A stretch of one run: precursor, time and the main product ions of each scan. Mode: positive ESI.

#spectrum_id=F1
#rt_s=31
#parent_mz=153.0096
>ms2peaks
78.996[407] 79.019[84] 88.993[110] 97.007[999] 101.015[274] 104.996[201] 109.012[170] 110.018[277] 118.016[223] 123.008[193]
132.013[187] 140.979[183] 141.016[342] 141.989[89]

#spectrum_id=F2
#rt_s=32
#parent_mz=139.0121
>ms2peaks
78.998[287] 79.020[97] 88.965[53] 88.994[83] 97.007[999] 101.003[51] 104.957[87] 104.997[50] 108.988[86] 109.011[120]
115.018[54] 120.990[49] 122.967[75] 123.974[68]

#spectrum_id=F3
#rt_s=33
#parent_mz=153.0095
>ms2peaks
78.997[463] 97.007[999] 101.014[343] 104.997[194] 108.990[199] 109.008[126] 110.021[198] 118.017[204] 120.992[119] 123.008[207]
138.999[142] 140.979[234] 141.017[237] 141.987[95]

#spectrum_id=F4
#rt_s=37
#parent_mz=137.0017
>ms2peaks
76.884[49] 77.987[316] 78.977[48] 86.001[485] 86.993[827] 87.995[115] 95.009[999] 95.999[780] 97.004[95] 101.922[41]
104.011[447] 116.006[202] 118.994[48] 125.008[84]

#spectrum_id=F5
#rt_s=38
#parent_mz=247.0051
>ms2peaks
97.004[109] 108.914[76] 125.001[156] 140.995[204] 143.013[551] 143.983[499] 153.892[156] 159.008[999] 168.918[168] 168.992[451]
171.904[438] 186.928[394] 187.002[515] 189.922[122]

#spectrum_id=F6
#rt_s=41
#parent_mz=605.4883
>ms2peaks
137.923[242] 152.947[621] 155.937[74] 170.957[693] 188.969[139] 321.935[112] 402.751[69] 433.949[76] 489.474[71] 545.489[999]
545.993[77] 546.480[134] 565.974[77] 575.489[160]

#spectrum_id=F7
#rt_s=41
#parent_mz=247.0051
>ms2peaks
90.903[61] 125.001[187] 140.996[151] 143.013[416] 143.982[304] 144.010[60] 153.896[255] 159.007[999] 168.917[180] 168.992[299]
171.904[268] 186.928[371] 187.001[695] 204.938[61]

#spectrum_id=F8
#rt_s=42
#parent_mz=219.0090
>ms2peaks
71.920[35] 97.008[110] 99.008[43] 122.986[64] 125.972[140] 140.991[61] 143.932[42] 143.981[327] 146.006[51] 158.953[140]
159.008[999] 160.011[43] 201.002[35] 205.970[41]

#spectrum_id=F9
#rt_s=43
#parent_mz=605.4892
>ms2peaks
137.925[65] 150.949[55] 152.946[370] 155.934[217] 168.963[72] 170.958[999] 188.969[104] 489.496[86] 536.474[57] 545.486[380]
545.977[107] 546.484[91] 566.484[66] 575.495[93]

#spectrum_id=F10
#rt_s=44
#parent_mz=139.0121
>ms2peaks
78.965[49] 78.996[263] 79.020[131] 88.992[60] 97.007[999] 99.003[73] 104.960[76] 106.013[79] 108.989[62] 109.009[113]
115.019[49] 118.014[85] 120.987[56] 122.969[153]

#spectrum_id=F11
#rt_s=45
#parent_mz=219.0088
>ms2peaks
95.005[49] 97.007[107] 99.001[83] 118.999[80] 125.973[72] 140.996[113] 142.976[46] 143.930[67] 143.984[402] 145.979[43]
153.924[48] 158.954[265] 159.009[999] 201.001[131]

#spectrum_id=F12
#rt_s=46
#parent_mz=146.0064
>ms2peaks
70.957[243] 72.937[380] 77.987[440] 86.004[731] 86.990[296] 90.949[336] 95.010[695] 95.998[993] 97.006[259] 104.016[999]
108.961[601] 116.005[282] 118.904[240] 134.919[924]

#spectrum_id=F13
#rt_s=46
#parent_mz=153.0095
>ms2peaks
78.997[261] 79.021[152] 90.979[150] 97.008[999] 101.015[201] 104.996[238] 108.990[173] 109.009[135] 110.019[264] 118.016[112]
123.009[314] 140.978[222] 141.015[345] 141.989[190]

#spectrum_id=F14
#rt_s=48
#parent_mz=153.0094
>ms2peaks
78.996[308] 79.018[88] 97.007[999] 101.014[177] 104.995[79] 108.993[75] 109.013[104] 110.020[172] 118.015[75] 122.969[135]
123.009[219] 140.979[193] 141.017[276] 141.982[85]

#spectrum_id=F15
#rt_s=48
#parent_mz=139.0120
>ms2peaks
78.996[635] 79.021[55] 88.993[65] 92.976[69] 97.007[999] 100.993[78] 104.958[91] 105.964[46] 109.011[93] 118.016[53]
120.990[88] 122.971[160] 125.045[54] 125.955[59]

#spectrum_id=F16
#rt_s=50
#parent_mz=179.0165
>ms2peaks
88.000[85] 97.006[211] 101.003[809] 110.005[60] 119.014[66] 124.966[94] 134.954[106] 140.009[330] 142.974[296] 143.016[89]
143.981[82] 156.974[53] 159.007[999] 174.984[91]

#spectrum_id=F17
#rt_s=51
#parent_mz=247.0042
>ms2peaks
90.906[137] 108.913[165] 124.999[234] 140.997[200] 143.012[523] 143.984[559] 153.893[463] 159.007[999] 168.917[226] 168.992[401]
171.903[422] 186.928[671] 187.002[959] 189.916[184]

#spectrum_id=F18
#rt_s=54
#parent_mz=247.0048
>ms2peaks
97.016[68] 125.002[268] 140.999[218] 143.011[679] 143.983[448] 153.893[213] 159.007[999] 168.916[271] 168.992[275] 171.904[370]
186.928[543] 187.001[569] 189.914[274] 204.936[82]

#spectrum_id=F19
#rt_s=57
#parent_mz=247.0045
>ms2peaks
125.003[154] 126.928[61] 140.997[198] 143.012[528] 143.984[257] 153.895[151] 158.982[64] 159.007[999] 168.916[124] 168.990[183]
171.902[220] 186.928[728] 186.999[679] 189.916[69]

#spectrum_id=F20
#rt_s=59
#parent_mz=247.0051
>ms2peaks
108.916[111] 125.001[296] 143.011[540] 143.983[474] 153.894[318] 159.006[999] 168.918[190] 168.990[171] 171.905[525] 185.007[99]
186.928[647] 187.003[700] 189.919[166] 204.936[120]

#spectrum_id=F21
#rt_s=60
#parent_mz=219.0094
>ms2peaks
72.936[45] 79.995[81] 88.908[45] 120.980[50] 125.969[53] 138.956[55] 140.995[299] 141.989[122] 143.930[114] 143.963[83]
143.983[464] 158.954[107] 159.007[999] 219.012[395]

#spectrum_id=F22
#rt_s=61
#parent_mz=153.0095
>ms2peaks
78.995[316] 88.993[111] 97.009[999] 101.014[227] 104.993[180] 108.990[171] 110.018[85] 122.969[104] 123.008[265] 132.012[96]
140.980[392] 141.018[294] 141.989[149] 150.962[68]

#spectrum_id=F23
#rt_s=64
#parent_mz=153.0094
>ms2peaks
78.996[517] 88.989[161] 97.007[999] 101.013[246] 104.958[169] 104.996[245] 110.020[168] 118.016[310] 122.971[182] 123.009[381]
139.000[246] 140.977[368] 141.017[447] 141.988[267]

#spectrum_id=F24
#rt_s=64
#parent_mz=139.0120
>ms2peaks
78.996[401] 79.019[136] 88.994[91] 90.986[72] 96.000[75] 97.006[999] 104.957[102] 105.012[35] 105.972[64] 109.014[48]
109.986[53] 122.967[155] 123.979[43] 127.003[52]

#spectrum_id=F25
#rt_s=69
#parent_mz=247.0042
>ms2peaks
90.902[200] 108.915[139] 125.002[142] 140.996[223] 143.011[379] 143.982[332] 153.895[349] 159.007[998] 168.917[284] 168.991[282]
171.904[396] 186.927[627] 187.002[999] 189.916[248]

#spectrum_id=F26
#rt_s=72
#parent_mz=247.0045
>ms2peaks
90.904[131] 124.999[149] 126.924[111] 140.996[129] 143.011[549] 143.985[253] 153.893[253] 159.006[999] 168.919[164] 168.991[155]
171.904[333] 186.928[389] 187.002[539] 189.917[147]

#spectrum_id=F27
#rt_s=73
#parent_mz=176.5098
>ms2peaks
76.998[56] 77.986[38] 86.003[267] 86.992[88] 95.009[999] 96.003[139] 104.014[423] 105.013[33] 107.000[30] 116.006[234]
125.011[107] 137.002[22] 146.008[138]

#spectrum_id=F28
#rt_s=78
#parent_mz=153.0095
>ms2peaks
78.997[226] 79.020[64] 88.974[46] 90.980[58] 97.007[999] 101.014[235] 104.996[189] 110.020[190] 122.970[116] 123.008[109]
124.984[50] 132.014[99] 140.980[348] 141.015[213]

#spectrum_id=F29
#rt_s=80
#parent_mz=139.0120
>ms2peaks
78.995[429] 79.018[161] 88.988[85] 91.989[46] 97.007[999] 98.998[99] 100.996[53] 103.054[55] 104.958[198] 106.000[59]
118.017[93] 120.987[53] 122.945[90] 122.967[51]

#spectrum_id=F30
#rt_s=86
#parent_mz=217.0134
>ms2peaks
78.997[184] 84.012[70] 86.005[182] 95.008[293] 96.004[220] 97.008[571] 105.012[140] 118.004[87] 123.977[98] 139.001[184]
141.989[488] 156.976[127] 157.011[999] 174.984[148]

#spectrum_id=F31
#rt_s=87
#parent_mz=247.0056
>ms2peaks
90.902[47] 97.003[50] 124.999[197] 140.995[232] 143.010[361] 143.984[177] 153.895[184] 159.007[999] 168.918[347] 168.994[167]
171.906[519] 186.926[556] 187.001[531] 189.918[179]

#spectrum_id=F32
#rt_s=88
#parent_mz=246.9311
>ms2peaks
90.904[150] 97.007[150] 125.001[236] 143.012[470] 143.983[421] 153.895[201] 159.006[999] 168.918[307] 168.990[320] 171.904[325]
186.927[459] 187.001[442] 189.914[133] 204.939[115]

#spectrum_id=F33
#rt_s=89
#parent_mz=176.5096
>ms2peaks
76.998[63] 77.989[29] 86.003[275] 86.993[139] 95.009[999] 96.005[114] 104.014[444] 105.014[35] 107.001[51] 116.005[376]
117.000[52] 118.000[37] 125.011[201] 146.007[164]

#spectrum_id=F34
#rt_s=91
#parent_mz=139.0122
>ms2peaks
78.997[290] 79.021[72] 86.993[102] 88.992[72] 95.999[127] 97.007[999] 104.958[189] 108.992[73] 109.012[140] 115.015[137]
120.992[129] 122.969[80] 123.970[78] 125.959[126]

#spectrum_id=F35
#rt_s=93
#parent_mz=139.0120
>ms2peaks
78.996[244] 79.016[86] 86.994[64] 88.994[60] 97.008[999] 103.961[43] 104.957[72] 105.969[41] 109.013[41] 118.017[64]
122.971[118] 123.004[45] 123.976[96] 135.954[39]

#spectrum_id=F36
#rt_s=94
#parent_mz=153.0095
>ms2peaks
78.996[271] 79.020[153] 90.983[65] 97.008[999] 101.014[310] 104.996[182] 109.010[203] 110.020[116] 118.015[114] 122.971[102]
138.998[111] 140.978[237] 141.015[330] 141.987[145]

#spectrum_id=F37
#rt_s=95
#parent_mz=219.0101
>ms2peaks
97.009[207] 99.002[81] 125.973[181] 128.998[97] 134.957[68] 140.996[149] 142.972[101] 143.929[123] 143.983[721] 158.954[244]
159.006[999] 159.194[67] 159.973[65] 219.009[88]

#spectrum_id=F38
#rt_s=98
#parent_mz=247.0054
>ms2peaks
90.904[170] 108.913[87] 140.997[126] 143.012[352] 143.985[468] 153.894[399] 157.012[106] 159.007[999] 168.918[284] 168.994[345]
171.906[362] 186.927[685] 187.002[590] 189.912[154]

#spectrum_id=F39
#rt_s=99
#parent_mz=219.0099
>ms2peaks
86.999[48] 97.007[63] 99.003[84] 124.966[70] 134.956[68] 141.000[143] 143.930[112] 143.983[165] 145.980[76] 157.011[57]
158.979[53] 159.007[999] 161.993[59] 201.000[50]

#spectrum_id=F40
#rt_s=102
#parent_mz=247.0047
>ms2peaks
90.904[234] 125.002[189] 140.997[225] 143.011[483] 143.983[357] 153.894[261] 157.014[135] 159.006[999] 168.917[233] 168.990[243]
171.904[390] 186.928[660] 187.000[536] 189.914[85]

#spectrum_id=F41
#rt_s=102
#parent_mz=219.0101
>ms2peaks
88.970[36] 88.989[35] 97.008[43] 108.994[33] 120.993[53] 125.972[55] 139.003[44] 140.996[187] 141.988[105] 143.982[431]
147.015[35] 150.953[34] 158.959[113] 159.005[999]

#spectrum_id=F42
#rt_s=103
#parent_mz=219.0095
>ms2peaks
78.992[62] 89.998[46] 122.984[54] 125.970[55] 134.955[121] 140.992[67] 143.927[98] 143.985[369] 145.986[68] 152.968[57]
158.955[223] 159.008[999] 200.998[48] 219.012[139]

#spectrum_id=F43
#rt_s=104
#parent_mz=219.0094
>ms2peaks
78.997[74] 81.019[40] 88.993[39] 110.992[45] 134.954[63] 140.998[242] 141.974[38] 143.929[47] 143.985[323] 145.983[45]
152.967[53] 157.012[67] 158.953[153] 159.007[999]

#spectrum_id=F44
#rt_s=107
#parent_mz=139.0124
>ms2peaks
72.025[47] 78.997[289] 79.020[62] 79.991[44] 88.993[183] 90.980[39] 97.007[999] 98.999[51] 101.990[72] 104.958[46]
108.997[55] 117.011[43] 118.013[66] 122.970[47]

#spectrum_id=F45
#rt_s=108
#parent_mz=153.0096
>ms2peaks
74.931[75] 78.998[219] 97.008[999] 101.014[225] 108.992[160] 109.012[193] 110.019[288] 118.016[100] 122.969[97] 123.008[346]
139.000[190] 140.977[155] 141.017[561] 141.986[76]

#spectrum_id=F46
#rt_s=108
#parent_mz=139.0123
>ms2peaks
78.996[449] 79.020[95] 86.995[68] 88.995[161] 90.978[97] 96.000[89] 97.007[999] 99.002[56] 101.999[75] 105.011[87]
108.986[55] 122.969[190] 123.980[148] 126.998[79]

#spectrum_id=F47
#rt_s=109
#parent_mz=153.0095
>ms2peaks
78.996[191] 79.020[56] 97.008[999] 101.013[157] 104.996[267] 108.990[44] 109.010[124] 110.016[93] 118.019[67] 123.007[155]
139.002[119] 140.978[211] 141.017[319] 141.980[69]

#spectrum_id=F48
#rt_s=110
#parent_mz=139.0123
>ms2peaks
78.997[329] 79.988[83] 88.001[66] 88.990[147] 97.008[999] 99.004[51] 101.002[59] 104.015[49] 104.958[136] 106.006[83]
118.000[50] 118.017[81] 122.968[97] 123.977[51]

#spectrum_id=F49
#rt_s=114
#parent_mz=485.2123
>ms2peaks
88.038[129] 90.055[107] 99.042[85] 115.051[73] 119.086[185] 145.064[102] 147.081[270] 172.086[73] 173.098[123] 199.112[97]
205.081[302] 245.117[383] 281.138[90] 485.213[999]

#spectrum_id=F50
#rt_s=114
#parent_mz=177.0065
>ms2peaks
76.997[134] 86.004[340] 86.999[140] 95.009[999] 96.006[439] 97.003[155] 104.014[678] 105.014[109] 116.007[207] 117.004[164]
118.000[131] 125.010[118] 126.009[113] 147.006[96]

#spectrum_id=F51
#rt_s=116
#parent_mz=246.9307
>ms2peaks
90.903[103] 125.001[186] 126.923[61] 140.996[183] 143.013[488] 143.984[216] 153.894[240] 159.007[999] 168.918[363] 168.996[122]
171.905[492] 186.928[440] 187.001[401] 189.915[162]

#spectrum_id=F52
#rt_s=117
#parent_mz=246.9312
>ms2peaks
90.903[339] 125.002[184] 140.996[329] 143.011[574] 143.982[371] 153.894[599] 159.008[999] 168.916[296] 168.992[362] 171.904[934]
186.928[993] 187.003[572] 187.928[112] 189.915[352]

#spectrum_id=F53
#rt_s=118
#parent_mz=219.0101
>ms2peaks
97.006[44] 125.971[62] 130.068[124] 134.962[66] 140.996[192] 142.996[97] 143.936[103] 143.981[309] 158.954[75] 159.006[999]
160.011[59] 167.003[45] 200.998[57] 207.031[62]

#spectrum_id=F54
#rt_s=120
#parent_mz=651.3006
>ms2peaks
84.079[146] 122.061[225] 127.076[167] 144.104[128] 147.045[999] 148.047[158] 162.112[144] 164.070[168] 188.092[312] 276.123[153]
290.138[133] 308.151[364] 471.213[141] 634.277[124]

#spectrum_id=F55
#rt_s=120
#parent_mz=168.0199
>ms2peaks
78.014[85] 88.009[108] 91.987[227] 92.996[86] 100.001[999] 101.003[369] 101.999[640] 108.017[612] 109.007[252] 111.005[347]
120.980[135] 137.012[83] 138.018[172] 138.993[209]

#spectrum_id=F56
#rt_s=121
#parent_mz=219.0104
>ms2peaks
78.999[114] 97.005[113] 103.053[271] 110.989[170] 113.035[128] 120.081[639] 125.974[218] 140.995[229] 143.925[128] 143.984[491]
158.953[122] 159.006[999] 191.121[136] 219.011[276]

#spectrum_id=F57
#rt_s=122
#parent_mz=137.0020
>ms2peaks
77.987[183] 80.008[84] 86.005[321] 86.992[939] 95.008[711] 95.034[80] 95.999[999] 97.006[167] 99.009[73] 104.014[603]
105.014[84] 116.002[102] 120.964[74] 125.010[79]

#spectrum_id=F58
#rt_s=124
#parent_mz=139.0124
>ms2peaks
78.995[285] 79.019[86] 79.981[78] 80.989[121] 88.990[81] 95.989[57] 97.008[999] 98.006[69] 99.004[81] 104.021[72]
109.011[86] 122.970[71] 123.971[124] 125.958[115]

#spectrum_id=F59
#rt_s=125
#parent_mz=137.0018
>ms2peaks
71.932[35] 76.998[33] 77.990[122] 86.001[306] 86.993[999] 87.994[99] 95.009[913] 95.999[935] 97.002[85] 99.009[68]
102.953[45] 104.015[357] 116.008[63] 125.011[100]

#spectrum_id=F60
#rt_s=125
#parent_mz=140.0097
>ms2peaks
78.997[208] 79.021[229] 80.000[167] 86.992[70] 95.008[106] 97.007[999] 99.002[485] 105.966[121] 110.005[78] 122.969[82]
124.965[73] 125.000[133] 125.957[73] 125.973[162]

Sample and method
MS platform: Maxis II HD Bruker q-TOF
Run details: run type: standard
Title: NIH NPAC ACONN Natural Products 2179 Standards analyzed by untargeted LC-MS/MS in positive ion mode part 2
